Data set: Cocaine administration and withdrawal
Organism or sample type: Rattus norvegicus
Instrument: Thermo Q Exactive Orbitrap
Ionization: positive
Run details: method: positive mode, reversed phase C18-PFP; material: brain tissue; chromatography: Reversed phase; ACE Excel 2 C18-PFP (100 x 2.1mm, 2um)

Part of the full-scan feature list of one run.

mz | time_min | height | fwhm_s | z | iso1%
386.0 | 1.39 | 2.7e5 | 2 | - | -
346.0 | 1.40 | 3.5e5 | 2 | 1 | 18
145.1 | 1.40 | 6.9e5 | 17 | - | -
260.2 | 1.40 | 5.7e5 | 1 | 1 | 16
164.1 | 1.40 | 2.2e5 | 2 | 1 | 18
152.1 | 1.42 | 2.5e5 | 2 | - | -
135.1 | 1.42 | 2.2e5 | 2 | - | -
175.2 | 1.42 | 1.9e5 | 2 | - | -
268.1 | 1.43 | 2.4e5 | 2 | - | -
132.1 | 1.44 | 4.4e7 | 2 | 1 | 6
262.8 | 1.44 | 2.4e6 | 2 | 1 | 12
538.0 | 1.44 | 4.3e5 | 2 | 1 | 28
262.2 | 1.44 | 3.4e5 | 2 | - | -
191.9 | 1.44 | 1.7e5 | 2 | 1 | 17
252.1 | 1.45 | 6.5e5 | 2 | 1 | 16
86.2 | 1.45 | 3.8e5 | 2 | 1 | 9
276.0 | 1.46 | 3.6e5 | 3 | 1 | 15
269.0 | 1.48 | 2.2e6 | 2 | 1 | 13
284.1 | 1.48 | 1.1e6 | 1 | 1 | 13
551.8 | 1.48 | 7.8e5 | 2 | 1 | 23
536.9 | 1.49 | 1.9e6 | 2 | 1 | 26
402.7 | 1.49 | 1.8e6 | 1 | 1 | 18
135.1 | 1.49 | 2.0e7 | 2 | 1 | 7
399.8 | 1.49 | 1.6e6 | 2 | 1 | 21
89.2 | 1.49 | 2.1e5 | 2 | - | -
265.8 | 1.50 | 1.1e6 | 2 | 1 | 12
265.1 | 1.50 | 4.0e5 | 2 | - | -
399.1 | 1.50 | 3.2e5 | 2 | - | -
86.2 | 1.50 | 3.1e5 | 3 | - | -
132.2 | 1.51 | 4.2e7 | 3 | 1 | 7
262.8 | 1.51 | 1.8e6 | 2 | 1 | 12
191.9 | 1.51 | 1.7e5 | 2 | - | -
262.2 | 1.52 | 3.1e5 | 3 | - | -
159.1 | 1.55 | 3.8e5 | 2 | 1 | 11
126.2 | 1.57 | 2.7e5 | 2 | - | -
194.1 | 1.58 | 2.4e5 | 2 | - | -
212.1 | 1.58 | 1.8e5 | 2 | 1 | 19
294.1 | 1.59 | 4.7e6 | 2 | 1 | 15
180.2 | 1.59 | 7.3e5 | 1 | 1 | 17
489.9 | 1.59 | 2.2e5 | 2 | - | -
371.1 | 1.61 | 6.2e5 | 2 | 1 | 19
288.2 | 1.61 | 2.7e5 | 2 | 1 | 20
285.0 | 1.62 | 2.7e5 | 2 | 1 | 17
401.9 | 1.62 | 2.3e5 | 2 | 1 | 14
268.4 | 1.63 | 2.5e5 | 2 | - | -
162.1 | 1.63 | 1.9e5 | 2 | - | -
183.1 | 1.65 | 2.2e5 | 2 | - | -
145.1 | 1.66 | 4.0e5 | 19 | - | -
198.1 | 1.66 | 2.9e5 | 2 | - | -
285.1 | 1.67 | 2.3e5 | 2 | 1 | 15
416.8 | 1.72 | 4.9e5 | 1 | 1 | 21
209.1 | 1.73 | 9.5e6 | 2 | 1 | 11
298.0 | 1.73 | 2.3e5 | 2 | 1 | 16
525.5 | 1.74 | 5.2e5 | 1 | - | -
290.1 | 1.79 | 2.7e5 | 2 | 1 | 19
408.9 | 1.82 | 1.5e6 | 1 | 1 | 9
273.1 | 1.82 | 1.5e6 | 1 | 1 | 3
413.9 | 1.83 | 2.5e5 | 1 | 1 | 24
239.1 | 1.83 | 1.6e5 | 2 | 1 | 16
360.1 | 1.84 | 2.1e5 | 1 | 1 | 28
174.2 | 1.85 | 2.0e7 | 2 | 1 | 9
173.3 | 1.85 | 1.0e6 | 2 | - | -
347.0 | 1.85 | 8.1e5 | 2 | 1 | 17
339.0 | 1.85 | 3.5e5 | 1 | 1 | 22
247.2 | 1.85 | 3.4e5 | 2 | 1 | 17
151.3 | 1.86 | 1.6e5 | 1 | - | -
166.1 | 1.86 | 4.3e7 | 2 | 1 | 8
330.9 | 1.86 | 2.4e6 | 2 | 1 | 20
120.2 | 1.86 | 3.8e5 | 2 | 1 | 12
441.7 | 1.87 | 1.9e5 | 1 | - | -
198.1 | 1.88 | 3.7e6 | 2 | 1 | 9
363.0 | 1.88 | 1.7e5 | 2 | 1 | 20
328.1 | 1.91 | 2.6e6 | 3 | 1 | 18
360.1 | 1.92 | 2.0e5 | 2 | 1 | 25
520.0 | 1.95 | 4.2e5 | 2 | 1 | 23
196.1 | 1.96 | 4.5e5 | 2 | 1 | 11
269.1 | 1.96 | 2.6e5 | 2 | 1 | 16
249.3 | 1.99 | 6.5e5 | 9 | 1 | 19
220.1 | 2.01 | 4.8e6 | 2 | 1 | 9
438.7 | 2.01 | 2.8e5 | 1 | 1 | 18
461.0 | 2.01 | 1.9e5 | 2 | 1 | 23
384.1 | 2.01 | 1.3e6 | 2 | 1 | 18
358.0 | 2.03 | 1.4e6 | 2 | 1 | 22
374.9 | 2.03 | 1.1e6 | 2 | 1 | 18
714.9 | 2.03 | 4.1e5 | 1 | 1 | 37
473.4 | 2.04 | 3.4e5 | 2 | - | -
630.6 | 2.04 | 2.0e5 | 2 | 1 | 14
357.3 | 2.04 | 1.6e5 | 2 | - | -
316.3 | 2.05 | 1.7e5 | 2 | 1 | 24
386.1 | 2.06 | 1.9e5 | 2 | - | -
189.1 | 2.07 | 2.8e5 | 2 | 1 | 13
418.0 | 2.08 | 1.8e5 | 3 | - | -
469.4 | 2.12 | 9.9e5 | 2 | - | -
625.5 | 2.12 | 7.7e5 | 3 | - | -
375.8 | 2.12 | 3.2e5 | 2 | - | -
357.9 | 2.12 | 1.9e5 | 2 | 1 | 22
403.2 | 2.12 | 1.7e5 | 2 | 1 | 31
162.1 | 2.13 | 2.4e5 | 2 | - | -
520.0 | 2.14 | 2.1e5 | 2 | 1 | 13
394.4 | 2.14 | 3.6e5 | 2 | 1 | 12
316.1 | 2.15 | 4.7e5 | 2 | 1 | 21
367.1 | 2.18 | 1.0e6 | 2 | 1 | 19
588.2 | 2.18 | 2.0e5 | 1 | 1 | 18
253.2 | 2.18 | 1.7e5 | 1 | 1 | 18
210.1 | 2.19 | 1.4e7 | 2 | 1 | 12
419.0 | 2.19 | 7.4e5 | 2 | 1 | 34
196.1 | 2.19 | 5.0e5 | 2 | 1 | 13
404.8 | 2.19 | 2.9e5 | 1 | 1 | 25
418.0 | 2.19 | 2.3e5 | 2 | - | -
209.3 | 2.20 | 1.7e6 | 2 | - | -
467.3 | 2.20 | 1.6e5 | 2 | - | -
413.9 | 2.21 | 6.2e5 | 2 | 1 | 28
413.1 | 2.21 | 2.1e5 | 2 | - | -
205.1 | 2.21 | 3.4e7 | 2 | 1 | 12
408.8 | 2.21 | 3.5e6 | 2 | 1 | 22
816.9 | 2.21 | 4.5e5 | 2 | 1 | 29
188.2 | 2.21 | 4.3e5 | 2 | 1 | 13
301.3 | 2.22 | 4.5e5 | 2 | 1 | 21
223.2 | 2.22 | 2.6e5 | 3 | - | -
471.8 | 2.23 | 2.4e5 | 2 | 1 | 21
288.3 | 2.23 | 2.3e5 | 2 | 1 | 31
506.9 | 2.23 | 1.9e5 | 2 | 1 | 37
464.9 | 2.28 | 5.8e5 | 2 | - | -
696.6 | 2.28 | 3.1e5 | 2 | - | -
316.3 | 2.29 | 2.1e5 | 2 | 1 | 18
612.3 | 2.30 | 2.1e5 | 2 | - | -
459.6 | 2.30 | 2.0e5 | 3 | - | -
301.3 | 2.31 | 1.0e6 | 2 | 1 | 23
253.3 | 2.33 | 1.6e5 | 6 | 1 | 23
130.2 | 2.35 | 3.1e6 | 2 | 1 | 10
507.4 | 2.35 | 4.6e5 | 2 | - | -
593.1 | 2.37 | 5.3e5 | 2 | - | -
445.1 | 2.37 | 3.0e5 | 2 | 1 | 12
397.9 | 2.38 | 7.0e5 | 2 | - | -
596.1 | 2.38 | 3.8e5 | 2 | 1 | 22
146.2 | 2.39 | 2.4e5 | 2 | - | -
345.5 | 2.42 | 1.9e5 | 2 | - | -
344.8 | 2.42 | 4.6e5 | 2 | - | -
743.1 | 2.42 | 1.8e5 | 3 | - | -
114.2 | 2.44 | 4.6e5 | 2 | 1 | 11
300.1 | 2.44 | 3.3e5 | 2 | - | -
616.7 | 2.44 | 1.6e5 | 2 | 1 | 27
596.2 | 2.46 | 1.9e5 | 3 | - | -
261.2 | 2.46 | 1.9e5 | 2 | - | -
794.4 | 2.46 | 2.0e5 | 2 | - | -
426.8 | 2.48 | 4.4e5 | 2 | 1 | 32
359.4 | 2.48 | 1.6e5 | 2 | - | -
440.2 | 2.49 | 2.3e5 | 2 | - | -
435.9 | 2.50 | 1.9e5 | 2 | - | -
653.1 | 2.50 | 1.8e5 | 2 | - | -
430.5 | 2.50 | 1.6e5 | 2 | - | -
703.6 | 2.51 | 4.5e5 | 2 | - | -
227.2 | 2.51 | 2.6e5 | 18 | 1 | 20
197.1 | 2.52 | 6.2e5 | 2 | - | -
469.6 | 2.52 | 6.0e5 | 2 | 1 | 8
704.2 | 2.52 | 2.8e5 | 2 | 1 | 13
198.1 | 2.52 | 2.2e5 | 2 | - | -
486.4 | 2.53 | 1.7e5 | 2 | - | -
169.2 | 2.54 | 7.4e6 | 2 | - | -
186.1 | 2.54 | 2.0e6 | 2 | - | -
170.2 | 2.54 | 2.0e6 | 2 | 1 | 12
416.1 | 2.54 | 1.2e6 | 2 | 1 | 25
187.0 | 2.54 | 5.7e5 | 2 | 1 | 13
336.9 | 2.54 | 4.0e5 | 2 | - | -
359.1 | 2.54 | 3.3e5 | 2 | - | -
337.9 | 2.54 | 2.3e5 | 2 | - | -
168.2 | 2.55 | 1.3e6 | 2 | - | -
352.8 | 2.55 | 7.1e5 | 2 | 1 | 35
573.9 | 2.55 | 2.1e5 | 1 | - | -
374.9 | 2.55 | 1.9e5 | 1 | - | -
597.7 | 2.55 | 1.9e5 | 2 | - | -
368.0 | 2.56 | 5.8e5 | 2 | - | -
391.0 | 2.56 | 2.4e5 | 2 | 1 | 14
351.8 | 2.56 | 2.4e5 | 2 | - | -
185.1 | 2.56 | 7.6e6 | 2 | - | -
368.9 | 2.56 | 2.6e6 | 2 | 1 | 18
190.1 | 2.56 | 1.6e6 | 2 | 1 | 12
201.9 | 2.56 | 1.1e6 | 2 | 1 | 10
261.2 | 2.56 | 4.6e5 | 2 | 1 | 13
201.2 | 2.57 | 1.8e5 | 3 | - | -
596.9 | 2.57 | 1.6e5 | 2 | - | -
535.9 | 2.58 | 1.7e5 | 2 | - | -
521.9 | 2.59 | 3.4e5 | 1 | - | -
150.2 | 2.59 | 2.1e5 | 10 | - | -
711.0 | 2.61 | 2.0e5 | 2 | - | -
947.6 | 2.61 | 1.9e5 | 2 | - | -
357.0 | 2.62 | 3.8e5 | 1 | 1 | 22
567.0 | 2.62 | 3.6e5 | 3 | 1 | 17
415.8 | 2.62 | 3.0e5 | 2 | 1 | 18
401.8 | 2.63 | 8.9e5 | 3 | 1 | 21
194.1 | 2.63 | 2.5e5 | 4 | - | -
401.1 | 2.63 | 2.0e5 | 4 | - | -
400.0 | 2.63 | 1.8e5 | 4 | - | -
344.2 | 2.64 | 4.5e5 | 2 | 1 | 17
356.5 | 2.64 | 3.3e6 | 2 | - | -
534.0 | 2.64 | 2.6e6 | 2 | - | -
534.6 | 2.64 | 1.3e6 | 3 | - | -
852.5 | 2.64 | 1.8e5 | 2 | - | -
569.0 | 2.65 | 8.0e5 | 2 | - | -
410.4 | 2.65 | 5.1e5 | 2 | - | -
615.0 | 2.65 | 2.7e5 | 2 | 1 | 22
235.3 | 2.66 | 1.2e6 | 2 | 1 | 16
427.0 | 2.66 | 2.1e5 | 2 | - | -
725.0 | 2.66 | 2.0e5 | 2 | 1 | 17
580.3 | 2.66 | 1.9e5 | 2 | - | -
628.0 | 2.67 | 2.6e5 | 2 | - | -
267.9 | 2.67 | 2.0e5 | 2 | 1 | 18
488.7 | 2.69 | 2.1e5 | 2 | 1 | 17
651.0 | 2.69 | 1.7e5 | 2 | 1 | 24
302.3 | 2.69 | 2.0e5 | 2 | 1 | 17
751.4 | 2.70 | 2.6e5 | 3 | - | -
362.1 | 2.71 | 3.6e6 | 2 | 1 | 21
364.1 | 2.71 | 1.3e6 | 2 | 1 | 15
200.1 | 2.71 | 4.3e7 | 2 | 1 | 12
398.7 | 2.71 | 1.3e6 | 2 | 1 | 31
400.6 | 2.71 | 1.0e6 | 2 | 1 | 16
398.0 | 2.71 | 3.2e5 | 2 | - | -
154.2 | 2.71 | 2.2e5 | 2 | - | -
559.3 | 2.73 | 2.3e5 | 3 | 1 | 23
699.1 | 2.73 | 4.0e5 | 3 | 1 | 11
559.6 | 2.73 | 2.2e5 | 3 | 1 | 25
656.6 | 2.75 | 3.2e6 | 3 | - | -
525.5 | 2.75 | 1.4e6 | 2 | - | -
875.1 | 2.75 | 1.3e6 | 2 | - | -
503.0 | 2.75 | 6.8e5 | 3 | 1 | 5
670.0 | 2.75 | 5.8e5 | 2 | 1 | 20
438.0 | 2.75 | 1.6e5 | 2 | 1 | 10
670.5 | 2.76 | 3.6e5 | 4 | - | -
245.1 | 2.77 | 2.8e5 | 2 | 1 | 20
874.4 | 2.77 | 1.7e5 | 4 | - | -
539.2 | 2.77 | 3.7e5 | 2 | 1 | 31
238.2 | 2.78 | 1.7e5 | 2 | 1 | 18
739.9 | 2.80 | 9.9e5 | 2 | 1 | 8
592.2 | 2.80 | 8.3e5 | 2 | 1 | 8
388.2 | 2.80 | 5.9e5 | 2 | 1 | 19
986.3 | 2.80 | 4.1e5 | 3 | - | -
985.8 | 2.81 | 2.4e5 | 3 | 1 | 80
563.6 | 2.81 | 1.6e5 | 3 | 1 | 35
970.3 | 2.81 | 5.3e5 | 2 | - | -
808.7 | 2.81 | 2.7e5 | 4 | - | -
970.0 | 2.82 | 4.3e5 | 4 | - | -
190.1 | 2.82 | 2.4e5 | 2 | - | -
166.1 | 2.82 | 2.0e5 | 12 | - | -
655.0 | 2.82 | 1.7e5 | 3 | - | -
652.2 | 2.82 | 1.7e5 | 3 | 1 | 29
673.0 | 2.83 | 1.8e5 | 2 | 1 | 39
509.9 | 2.84 | 6.1e5 | 3 | - | -
679.3 | 2.84 | 2.7e5 | 3 | 1 | 16
377.2 | 2.85 | 5.4e6 | 2 | 1 | 20
752.4 | 2.85 | 4.4e5 | 2 | - | -
846.1 | 2.85 | 2.6e5 | 3 | 1 | 16
752.8 | 2.85 | 1.7e5 | 3 | 1 | 39
508.3 | 2.86 | 1.7e5 | 3 | 1 | 29
635.1 | 2.87 | 4.8e5 | 2 | - | -
594.3 | 2.87 | 2.1e5 | 3 | - | -
236.0 | 2.87 | 1.7e5 | 2 | - | -
789.0 | 2.87 | 3.0e5 | 3 | - | -
592.5 | 2.89 | 2.4e6 | 2 | - | -
789.7 | 2.89 | 1.4e6 | 2 | - | -
506.4 | 2.89 | 4.4e5 | 2 | 1 | 14
474.2 | 2.89 | 3.9e5 | 3 | 1 | 11
674.7 | 2.89 | 2.1e5 | 2 | - | -
793.1 | 2.90 | 6.3e5 | 2 | - | -
634.8 | 2.90 | 3.8e5 | 2 | - | -
973.0 | 2.90 | 9.7e5 | 2 | - | -
811.0 | 2.90 | 4.8e5 | 3 | - | -
624.4 | 2.90 | 3.4e5 | 2 | 1 | 25
666.8 | 2.90 | 1.7e5 | 2 | - | -
665.7 | 2.90 | 1.6e5 | 2 | - | -
468.6 | 2.91 | 1.9e5 | 2 | - | -
900.6 | 2.91 | 5.1e5 | 2 | - | -
375.2 | 2.91 | 1.9e5 | 2 | 1 | 33
244.1 | 2.92 | 9.7e6 | 2 | 1 | 14
246.1 | 2.92 | 9.3e6 | 2 | 1 | 10
655.1 | 2.92 | 1.5e6 | 3 | - | -
900.2 | 2.92 | 2.8e5 | 2 | - | -
488.7 | 2.92 | 2.7e5 | 2 | 1 | 46
818.6 | 2.93 | 2.6e6 | 2 | 1 | 5
546.0 | 2.93 | 7.3e5 | 3 | 1 | 10
675.8 | 2.93 | 6.9e5 | 2 | - | -
540.8 | 2.93 | 3.8e5 | 3 | 1 | 9
973.6 | 2.93 | 2.0e5 | 3 | - | -
866.5 | 2.93 | 1.7e5 | 2 | - | -
197.2 | 2.93 | 1.6e5 | 2 | - | -
196.0 | 2.93 | 2.6e5 | 3 | - | -
513.9 | 2.93 | 1.8e5 | 2 | - | -
701.8 | 2.94 | 4.4e5 | 3 | - | -
642.0 | 2.94 | 3.6e5 | 3 | - | -
855.5 | 2.94 | 2.9e5 | 2 | 1 | 25
876.9 | 2.94 | 2.8e5 | 2 | - | -
585.6 | 2.95 | 8.7e5 | 2 | - | -
432.3 | 2.95 | 5.0e5 | 2 | 1 | 21
599.0 | 2.95 | 2.5e5 | 2 | - | -
704.2 | 2.95 | 1.8e5 | 3 | 1 | 60
588.2 | 2.95 | 1.7e5 | 4 | - | -
702.4 | 2.95 | 3.5e6 | 2 | - | -
877.7 | 2.95 | 3.1e6 | 2 | - | -
648.9 | 2.95 | 2.5e5 | 2 | - | -
734.8 | 2.96 | 2.1e5 | 2 | - | -
479.8 | 2.97 | 5.8e5 | 2 | 1 | 6
599.6 | 2.97 | 2.8e6 | 2 | - | -
799.0 | 2.97 | 1.7e6 | 2 | - | -
798.3 | 2.97 | 1.9e5 | 3 | - | -
817.1 | 2.97 | 1.6e5 | 3 | - | -
638.6 | 2.98 | 2.7e5 | 3 | - | -
723.7 | 2.98 | 2.0e5 | 3 | 1 | 63
724.2 | 2.99 | 1.8e5 | 3 | - | -
591.6 | 2.99 | 1.8e5 | 2 | - | -
850.8 | 2.99 | 1.7e5 | 2 | - | -
683.0 | 2.99 | 1.2e6 | 3 | - | -
909.9 | 2.99 | 4.3e5 | 3 | - | -
546.5 | 3.00 | 4.9e5 | 2 | - | -
708.9 | 3.00 | 4.7e5 | 2 | 1 | 28
910.6 | 3.00 | 2.4e5 | 4 | 1 | 23
477.0 | 3.01 | 2.5e5 | 3 | - | -
794.3 | 3.01 | 9.5e5 | 2 | 1 | 9
596.0 | 3.02 | 1.3e6 | 3 | - | -
971.6 | 3.02 | 3.4e5 | 2 | - | -
583.5 | 3.02 | 2.9e5 | 3 | 1 | 21
237.2 | 3.02 | 2.6e5 | 2 | 1 | 18
214.1 | 3.02 | 2.4e5 | 2 | 1 | 20
595.4 | 3.02 | 2.4e5 | 4 | - | -
728.9 | 3.03 | 4.1e5 | 3 | 1 | 34
786.5 | 3.03 | 2.8e5 | 2 | - | -
590.2 | 3.03 | 2.5e5 | 3 | - | -
679.1 | 3.03 | 3.6e5 | 4 | - | -
558.1 | 3.03 | 3.5e5 | 2 | 1 | 17
543.6 | 3.03 | 3.2e5 | 2 | - | -
679.4 | 3.04 | 6.2e5 | 4 | - | -
743.7 | 3.04 | 3.7e5 | 3 | - | -
905.2 | 3.04 | 2.9e5 | 5 | 1 | 60
793.6 | 3.04 | 1.7e5 | 2 | - | -
754.5 | 3.05 | 2.1e6 | 2 | - | -
603.8 | 3.05 | 1.1e6 | 3 | - | -
770.6 | 3.05 | 5.8e5 | 3 | - | -
639.6 | 3.05 | 4.0e5 | 3 | - | -
753.8 | 3.05 | 2.6e5 | 3 | - | -
767.6 | 3.06 | 1.4e6 | 2 | - | -
959.0 | 3.06 | 7.7e5 | 2 | - | -
616.8 | 3.06 | 2.6e5 | 4 | 1 | 18
771.0 | 3.07 | 1.4e6 | 2 | - | -
639.9 | 3.07 | 4.6e5 | 3 | - | -
959.5 | 3.07 | 3.4e5 | 3 | - | -
617.0 | 3.07 | 3.3e5 | 2 | 1 | 15
641.5 | 3.07 | 2.2e5 | 3 | 1 | 21
476.3 | 3.07 | 4.5e5 | 2 | 1 | 24
767.1 | 3.07 | 2.3e5 | 6 | - | -
719.8 | 3.07 | 1.8e5 | 2 | 1 | 27
736.1 | 3.08 | 4.7e5 | 3 | 1 | 26
981.3 | 3.08 | 2.7e5 | 1 | - | -
589.1 | 3.09 | 2.3e5 | 2 | - | -
742.2 | 3.09 | 1.6e5 | 4 | - | -
279.3 | 3.09 | 1.6e5 | 2 | - | -
761.5 | 3.10 | 2.0e6 | 2 | - | -
609.4 | 3.10 | 9.9e5 | 2 | - | -
813.5 | 3.11 | 8.3e5 | 2 | - | -
753.3 | 3.11 | 1.7e5 | 4 | - | -
160.2 | 3.11 | 5.6e5 | 2 | 1 | 14
139.1 | 3.11 | 5.1e5 | 2 | 1 | 8
234.1 | 3.12 | 3.7e6 | 2 | 1 | 11
217.2 | 3.12 | 1.8e6 | 2 | 1 | 13
376.1 | 3.12 | 2.3e5 | 2 | 1 | 22
814.9 | 3.12 | 2.0e5 | 2 | - | -
267.1 | 3.12 | 1.8e5 | 2 | 1 | 18
239.2 | 3.12 | 1.7e5 | 2 | 1 | 14
449.6 | 3.12 | 1.7e5 | 2 | - | -
822.7 | 3.13 | 3.0e5 | 2 | 1 | 26
732.6 | 3.13 | 2.9e5 | 2 | 1 | 19
757.2 | 3.13 | 1.9e5 | 3 | - | -
726.8 | 3.13 | 1.6e5 | 2 | - | -
855.2 | 3.14 | 6.0e5 | 2 | - | -
684.4 | 3.14 | 5.8e5 | 2 | 1 | 10
993.2 | 3.14 | 1.6e5 | 2 | 1 | 61
758.0 | 3.15 | 1.3e6 | 2 | 1 | 6
606.6 | 3.15 | 4.6e5 | 2 | 1 | 12
662.6 | 3.15 | 3.7e5 | 2 | - | -
752.2 | 3.15 | 3.1e5 | 2 | - | -
716.4 | 3.16 | 6.8e5 | 2 | - | -
597.1 | 3.16 | 3.7e5 | 2 | - | -
715.7 | 3.16 | 1.8e5 | 2 | - | -
895.0 | 3.17 | 7.6e5 | 3 | - | -
960.0 | 3.17 | 1.6e5 | 3 | - | -
720.1 | 3.17 | 3.4e5 | 2 | 1 | 18
959.4 | 3.17 | 2.2e5 | 2 | 1 | 49
520.3 | 3.18 | 3.9e5 | 2 | 1 | 30
307.4 | 3.18 | 2.1e5 | 2 | 1 | 20
90.1 | 3.19 | 6.1e5 | 177 | - | -
902.1 | 3.21 | 7.7e5 | 2 | - | -
722.0 | 3.21 | 6.7e5 | 2 | 1 | 12
601.7 | 3.21 | 3.1e5 | 2 | 1 | 17
785.4 | 3.21 | 2.2e5 | 2 | 1 | 49
719.3 | 3.24 | 2.6e5 | 3 | - | -
718.6 | 3.24 | 1.8e5 | 3 | - | -
898.4 | 3.24 | 4.1e5 | 3 | 1 | 20
223.0 | 3.24 | 2.2e5 | 2 | 1 | 24
599.4 | 3.24 | 1.9e5 | 3 | 1 | 12
791.3 | 3.26 | 4.6e5 | 2 | - | -
633.0 | 3.26 | 3.7e5 | 2 | - | -
994.7 | 3.26 | 3.3e5 | 2 | 1 | 33
633.3 | 3.26 | 2.2e5 | 2 | 1 | 19
